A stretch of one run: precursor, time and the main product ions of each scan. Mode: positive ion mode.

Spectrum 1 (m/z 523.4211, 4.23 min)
523.4173 100
282.1743 16
432.9821 14
271.9865 13
399.4029 13
408.0415 12
299.0159 12
320.1807 12
106.9733 11
255.1240 11
405.9895 11
458.3977 11
365.1222 11
341.2597 11
476.9063 11
521.3420 11
521.3990 10
364.9853 9
466.3075 9
311.8374 9
284.1907 8
468.1963 7
323.1294 7
380.3778 7
434.8770 7
439.9390 7
447.8945 7
286.9624 6
295.0298 6
461.8908 6
479.9539 6
338.2365 5
409.7763 5
207.0346 5
456.0530 5
521.0240 4

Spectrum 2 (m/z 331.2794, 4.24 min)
331.2802 100
205.0659 11
320.9790 11
215.1650 11
152.9842 10
161.0775 10
286.2379 10
290.9631 10
251.1118 10
329.2696 10
198.0776 9
108.1003 9
129.0839 9
214.9942 9
291.9608 9
322.9791 9
123.1120 8
154.1905 8
258.9534 8
264.9097 8
185.0487 8
274.9390 8
139.0805 8
115.0739 8
149.0511 8
287.1411 7
240.1565 7
202.9593 7
224.9512 7
281.1989 7
156.9911 7
273.2222 7
265.1560 6
307.1905 6
236.1387 6
221.0278 6

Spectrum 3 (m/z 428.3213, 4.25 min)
428.3206 100
133.1154 17
411.9711 17
332.0057 17
144.1120 16
102.0916 15
146.1252 15
403.9066 15
176.0997 13
241.1909 12
425.3290 12
355.8708 11
98.0793 11
111.0950 11
186.1551 11
228.0066 11
277.2707 11
354.9177 11
388.2090 11
177.1528 10
344.3997 10
74.8863 10
131.0953 10
418.7456 10
371.8929 10
390.9040 9
175.1264 9
184.1184 9
221.1787 9
276.0987 9
425.8300 9
349.1776 9
162.1504 8
250.2294 8
365.3428 8
316.8663 8

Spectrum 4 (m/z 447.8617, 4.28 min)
382.8975 100
102.0902 91
306.2354 85
349.8921 84
188.1374 81
124.1078 76
177.1549 76
404.3548 76
335.2924 73
319.3087 70
109.1209 69
154.1287 69
428.5123 69
133.1181 67
391.9830 67
332.9493 66
207.1749 63
261.1779 63
366.9272 63
310.0018 58
357.9051 54
383.2637 54
435.0471 54
399.0847 52
187.0932 51
263.9904 51
363.7581 51
445.2866 51
446.1438 51
155.1311 49
240.1380 48
391.3685 48
368.2209 43
410.9174 43

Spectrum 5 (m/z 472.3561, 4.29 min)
472.3585 100
434.2379 14
404.0387 14
177.1844 12
352.9854 12
160.9815 12
371.9467 12
166.1234 12
331.1902 12
442.3052 11
450.3326 11
333.9416 11
210.1537 10
436.0981 10
388.2992 10
415.4245 10
356.0173 10
177.1552 10
347.6728 10
469.8494 10
406.9044 9
411.0909 9
465.3237 9
195.2194 9
308.1996 9
451.3300 9
453.1036 9
155.1311 9
437.7874 9
470.3436 9
144.1038 8
189.0860 8
420.7193 8
441.9076 8
205.1686 8
341.8924 8

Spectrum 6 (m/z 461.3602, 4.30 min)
144.1062 100
188.1429 60
411.9267 43
177.1508 41
398.6952 36
371.4401 32
166.1298 30
332.8949 30
347.2498 30
364.9853 30
165.1295 29
133.1177 28
443.2895 28
393.0359 27
330.9910 26
360.9164 26
447.7134 26
255.0700 26
317.2278 24
209.1421 24
295.9707 24
414.0139 23
224.1458 22
287.2121 22
459.6733 22
325.1290 21
326.2857 21
348.9693 21
403.3748 21
397.9126 19
441.3345 18
366.9234 18
332.9457 17
459.5069 17

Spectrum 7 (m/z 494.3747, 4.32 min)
494.3763 100
210.1565 26
491.3542 25
346.2009 17
175.1343 16
405.2118 16
380.3079 16
489.3619 16
255.1431 14
400.4817 14
390.9473 13
313.0160 13
491.3996 13
144.1110 13
312.2155 13
329.9706 13
441.0085 13
339.2146 12
433.2182 12
446.2489 12
328.9265 12
177.1181 11
380.1061 11
492.8709 11
133.1142 11
481.3503 11
177.1512 11
188.1429 10
218.1784 10
397.3014 10
402.9431 10
491.8705 10
221.1994 10
408.3511 10
317.0576 10
422.4236 10

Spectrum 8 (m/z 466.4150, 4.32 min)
199.1885 100
320.3073 67
318.2709 66
412.3802 64
227.1890 52
147.1495 51
221.1491 50
313.1146 49
229.2104 48
334.2399 47
158.1214 45
244.2267 44
185.1745 44
227.2238 44
241.2620 44
332.9530 44
161.1634 43
215.1840 43
330.2997 43
337.3247 43
413.3701 41
294.9614 40
202.1066 39
412.3698 39
463.3456 39
333.3344 38
377.3017 37
135.1463 36
464.3421 36
173.1774 35
243.2248 35
218.2254 34
253.2073 34
389.3118 34
238.1894 33
295.2965 33

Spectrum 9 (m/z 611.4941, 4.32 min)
611.4929 100
609.4511 25
398.2104 23
609.4855 23
110.0899 17
502.9686 17
274.9522 16
568.3688 15
416.9838 15
487.2814 15
153.1145 14
476.1546 14
544.7642 14
166.0926 13
518.3694 13
393.9678 13
443.9309 13
175.1527 13
198.0888 13
609.9261 13
249.1568 12
279.1698 12
434.9558 12
522.2878 12
372.9070 11
451.1164 11
449.9483 11
546.8940 10
452.8706 10
464.3967 10
570.8961 10
609.4627 10
382.9170 10
609.4100 10
566.5101 9
470.2573 9

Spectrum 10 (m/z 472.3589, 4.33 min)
472.3595 100
221.1846 52
177.1488 41
342.2237 41
331.6975 39
257.0320 37
440.3274 35
415.8790 35
199.1351 34
337.1611 33
415.0797 32
420.4091 32
402.4958 32
102.0875 31
232.1852 31
198.1196 30
409.9374 30
321.6962 29
362.3169 28
133.1132 28
431.4013 28
432.9572 28
186.1333 27
251.9641 27
341.2891 27
429.9597 27
168.1356 26
391.0811 26
411.4340 26
124.1056 25
222.1922 25
233.1234 25
395.0352 25
395.4863 25
135.1185 24
148.0879 24

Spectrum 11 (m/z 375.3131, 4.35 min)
375.3114 100
248.9715 53
286.9354 47
300.9468 40
206.8198 38
134.0909 37
253.2200 36
111.0317 35
342.9532 35
280.9085 33
354.9514 33
360.3456 33
263.1858 32
338.9727 30
98.9980 29
240.2397 28
317.2242 28
317.9372 28
230.2150 27
273.2123 26
313.2027 26
336.9450 26
262.1051 25
337.3293 24
266.1714 23
145.0516 22
222.1240 20
241.8034 19
314.9771 16
258.9726 15

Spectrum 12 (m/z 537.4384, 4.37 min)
537.4353 100
409.8810 28
479.3349 28
133.1154 28
535.4202 26
441.2760 24
177.1472 24
443.9057 24
340.2676 23
178.1740 23
389.9679 22
464.8858 22
387.1939 21
354.9552 21
410.0503 21
207.1692 20
356.9606 20
380.9447 20
443.4278 20
397.8848 19
434.0886 19
456.9589 18
435.0305 18
466.9223 18
143.1449 17
133.0901 17
441.9453 17
423.2012 16
432.9365 16
359.2658 16
279.7221 15
162.0313 15
424.2378 15
480.9006 13
504.9257 13
437.2669 12

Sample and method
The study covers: Acropora, Porites
Acquired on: maXis
Transect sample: B
Setting: Malden island
Method: maXis qTOF positive mode
Material: coral or algae tissue disc
Extract: 70% methanol
Dataset: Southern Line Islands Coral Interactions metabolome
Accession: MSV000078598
